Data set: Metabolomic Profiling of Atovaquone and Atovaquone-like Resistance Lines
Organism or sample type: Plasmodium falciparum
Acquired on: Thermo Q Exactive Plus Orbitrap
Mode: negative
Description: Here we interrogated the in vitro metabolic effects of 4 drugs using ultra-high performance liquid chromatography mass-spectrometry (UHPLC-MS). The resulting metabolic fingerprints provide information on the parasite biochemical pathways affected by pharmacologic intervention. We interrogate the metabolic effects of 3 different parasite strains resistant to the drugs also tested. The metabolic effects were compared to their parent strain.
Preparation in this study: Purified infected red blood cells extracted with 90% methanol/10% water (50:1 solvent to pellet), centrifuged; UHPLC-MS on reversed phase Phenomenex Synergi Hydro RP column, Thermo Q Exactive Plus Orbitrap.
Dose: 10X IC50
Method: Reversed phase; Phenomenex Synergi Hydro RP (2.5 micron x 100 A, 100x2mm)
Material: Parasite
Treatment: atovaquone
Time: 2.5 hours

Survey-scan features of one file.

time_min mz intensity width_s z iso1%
18.58 566.381 9.5e4 12 - -
18.59 554.381 9.3e4 18 1 44
18.60 401.215 1.8e5 8 - -
18.61 316.908 6.6e5 6 1 7
18.61 402.212 3.7e5 8 - -
18.61 341.209 2.1e5 8 1 22
18.61 290.198 1.7e5 10 - -
18.61 360.293 1.5e5 12 - -
18.61 277.192 9.7e4 10 - -
18.61 322.899 9.1e4 6 - -
18.62 279.208 2.1e5 11 1 19
18.62 373.141 1.1e5 6 - -
18.62 404.242 9.1e4 5 - -
18.63 301.213 2.6e5 10 - -
18.63 540.402 1.9e5 12 - -
18.63 281.187 1.2e5 15 - -
18.64 384.312 1.4e5 9 1 25
18.64 372.276 2.2e5 5 1 22
18.64 370.224 1.9e5 8 1 21
18.64 481.401 1.8e5 8 1 30
18.64 383.292 1.7e5 5 1 24
18.64 262.181 1.4e5 15 - -
18.64 388.271 1.2e5 8 - -
18.64 379.224 1.2e5 7 - -
18.64 354.265 1.2e5 6 - -
18.64 434.311 1.1e5 6 - -
18.64 398.255 9.6e4 8 - -
18.64 422.292 9.0e4 7 - -
18.65 401.339 4.6e5 12 1 23
18.65 305.173 4.0e5 5 1 17
18.65 441.334 3.6e5 5 1 25
18.65 300.182 3.0e5 30 1 21
18.65 257.187 2.8e5 14 - -
18.65 526.386 2.7e5 8 1 30
18.65 356.281 1.8e5 7 1 20
18.65 426.323 1.7e5 6 1 28
18.65 483.417 1.6e5 6 1 31
18.65 404.227 1.4e5 8 - -
18.65 390.227 1.2e5 6 - -
18.65 352.250 9.8e4 6 - -
18.66 303.193 1.4e5 13 - -
18.66 410.291 1.0e5 6 - -
18.66 310.166 9.4e4 20 - -
18.67 424.307 2.9e5 6 1 27
18.67 511.375 1.7e5 36 - -
18.67 442.318 1.2e5 9 - -
18.68 425.339 5.8e5 6 1 25
18.68 582.449 1.0e5 14 - -
18.68 581.418 8.9e4 7 - -
18.69 269.140 1.8e5 7 1 16
18.70 510.391 2.1e5 7 1 31
18.70 371.292 1.4e5 11 1 21
18.71 326.198 5.3e5 15 1 19
18.71 283.239 2.5e5 7 1 20
18.71 319.216 2.1e5 7 1 17
18.71 318.184 1.3e5 9 - -
18.71 293.187 1.3e5 10 - -
18.71 309.171 9.1e4 7 - -
18.72 327.229 4.7e5 8 1 20
18.72 371.256 3.5e5 11 1 20
18.72 388.233 2.3e5 8 1 14
18.72 298.166 1.9e5 12 1 14
18.72 317.208 1.6e5 7 - -
18.72 461.182 1.5e5 7 1 29
18.72 427.986 1.4e5 5 - -
18.72 387.236 1.2e5 7 - -
18.72 351.229 9.9e4 15 - -
18.72 406.279 9.6e4 40 - -
18.73 310.275 1.7e5 7 1 19
18.74 347.211 8.9e4 7 - -
18.75 366.302 5.9e5 7 1 24
18.75 311.234 2.1e5 29 1 19
18.76 251.213 1.9e5 7 1 18
18.77 373.263 2.0e5 7 1 30
18.77 564.439 9.9e4 8 1 35
18.78 397.307 6.3e5 7 1 25
18.78 342.302 5.5e5 7 1 20
18.78 337.286 1.7e5 7 1 22
18.79 302.197 7.0e5 6 1 16
18.79 315.229 5.7e5 16 1 17
18.79 335.211 4.0e5 7 1 14
18.79 328.213 3.5e5 65 - -
18.79 252.197 2.9e5 10 1 16
18.79 251.096 2.1e5 5 - -
18.79 255.208 1.8e5 14 1 16
18.79 345.240 1.5e5 11 - -
18.79 308.260 1.3e5 6 - -
18.79 338.198 1.2e5 28 - -
18.79 271.203 1.1e5 19 - -
18.80 445.187 5.3e5 6 1 25
18.80 619.644 9.3e4 18 - -
18.81 469.329 3.2e5 8 1 27
18.81 324.179 2.4e5 7 1 17
18.81 937.242 2.4e5 15 1 56
18.81 541.386 1.5e5 6 1 28
18.81 350.198 1.2e5 8 - -
18.82 485.360 2.9e5 5 1 27
18.82 542.418 1.6e5 6 1 32
18.82 508.376 1.3e5 8 1 31
18.82 301.250 1.1e5 8 - -
18.82 561.402 9.2e4 7 1 38
18.83 334.250 4.7e5 7 1 23
18.83 368.317 3.8e5 8 1 25
18.83 347.205 1.9e5 8 - -
18.83 317.200 1.7e5 7 1 17
18.83 524.407 1.3e5 6 1 40
18.83 250.218 1.3e5 6 - -
18.84 329.245 6.1e5 7 1 21
18.84 348.201 4.1e5 8 1 13
18.84 553.386 3.3e5 5 1 31
18.84 416.227 2.4e5 6 1 21
18.84 384.240 2.2e5 18 1 20
18.84 318.192 1.7e5 7 - -
18.84 537.355 1.6e5 8 - -
18.84 308.187 1.5e5 11 - -
18.84 457.402 9.9e4 21 1 28
18.85 294.171 2.5e5 10 1 16
18.85 372.220 2.5e5 6 1 16
18.85 357.276 2.4e5 7 1 21
18.85 392.206 1.9e5 7 1 22
18.85 434.311 1.2e5 6 - -
18.85 415.231 1.2e5 6 - -
18.85 467.611 1.1e5 30 - -
18.85 621.413 9.9e4 6 1 35
18.88 319.216 2.3e5 6 1 15
18.89 365.245 4.8e5 6 1 23
18.89 381.276 4.4e5 7 1 22
18.90 374.309 6.9e5 6 1 19
18.90 286.203 4.2e5 30 1 17
18.90 444.973 3.3e5 6 - -
18.90 267.160 2.1e5 13 - -
18.90 418.316 1.8e5 6 - -
18.90 362.255 1.6e5 8 1 22
18.90 373.312 1.6e5 6 - -
18.90 332.244 1.6e5 7 - -
18.90 471.344 1.3e5 15 1 28
18.90 346.260 1.2e5 12 - -
18.90 295.155 9.5e4 6 - -
18.91 395.328 2.7e5 7 1 26
18.91 394.294 1.7e5 6 1 24
18.91 264.137 1.5e5 7 - -
18.92 541.459 1.8e5 5 1 32
18.94 455.313 3.0e5 9 1 28
18.94 275.187 2.1e5 8 - -
18.94 577.423 1.1e5 5 - -
18.95 493.365 5.8e5 5 1 29
18.95 579.511 3.6e5 4 1 35
18.95 408.312 1.7e5 6 1 27
18.95 304.213 1.6e5 8 - -
18.95 521.360 1.6e5 8 1 20
18.95 345.248 1.6e5 20 - -
18.95 384.312 1.4e5 13 1 21
18.95 382.260 1.4e5 6 - -
18.95 301.221 1.3e5 10 - -
18.95 285.219 1.3e5 30 - -
18.95 330.184 1.2e5 6 - -
18.95 483.344 1.1e5 15 - -
18.96 302.189 4.3e5 6 1 25
18.96 399.250 2.1e5 9 1 21
18.96 323.234 1.9e5 13 1 22
18.96 521.396 1.6e5 5 1 33
18.96 550.386 1.5e5 10 - -
18.96 426.323 1.4e5 7 1 30
18.97 509.396 3.2e5 5 1 27
18.98 353.281 4.5e5 8 1 21
18.98 385.308 4.0e5 7 1 23
18.98 537.391 1.4e5 6 - -
18.98 451.318 1.0e5 9 - -
18.99 316.249 6.7e5 7 1 21
18.99 284.223 4.7e5 33 1 19
18.99 308.235 1.2e5 6 - -
19.00 525.391 1.5e5 6 - -
19.01 434.266 4.7e5 6 1 25
19.01 374.245 2.5e5 6 1 27
19.01 407.256 2.0e5 8 1 26
19.01 320.200 1.3e5 18 - -
19.02 357.240 3.2e5 13 1 21
19.02 372.239 1.8e5 22 - -
19.02 253.145 1.8e5 6 - -
19.02 456.017 1.1e5 6 - -
19.02 343.225 1.1e5 11 - -
19.02 341.209 1.0e5 10 - -
19.03 314.234 3.4e5 8 1 18
19.03 355.224 3.3e5 12 1 20
19.03 522.355 2.6e5 10 1 33
19.03 331.180 2.5e5 10 - -
19.03 318.229 2.4e5 8 1 19
19.03 381.240 9.9e4 39 - -
19.03 594.412 9.0e4 9 1 35
19.03 333.177 8.9e4 9 - -
19.04 330.229 4.8e5 8 1 21
19.04 444.054 2.3e5 6 - -
19.04 352.250 2.1e5 8 - -
19.04 579.402 1.5e5 14 1 37
19.04 460.029 1.2e5 6 - -
19.04 563.407 1.0e5 10 - -
19.05 402.007 4.5e5 5 1 10
19.05 592.397 1.8e5 5 1 34
19.05 391.978 1.6e5 6 - -
19.05 596.428 1.5e5 7 1 39
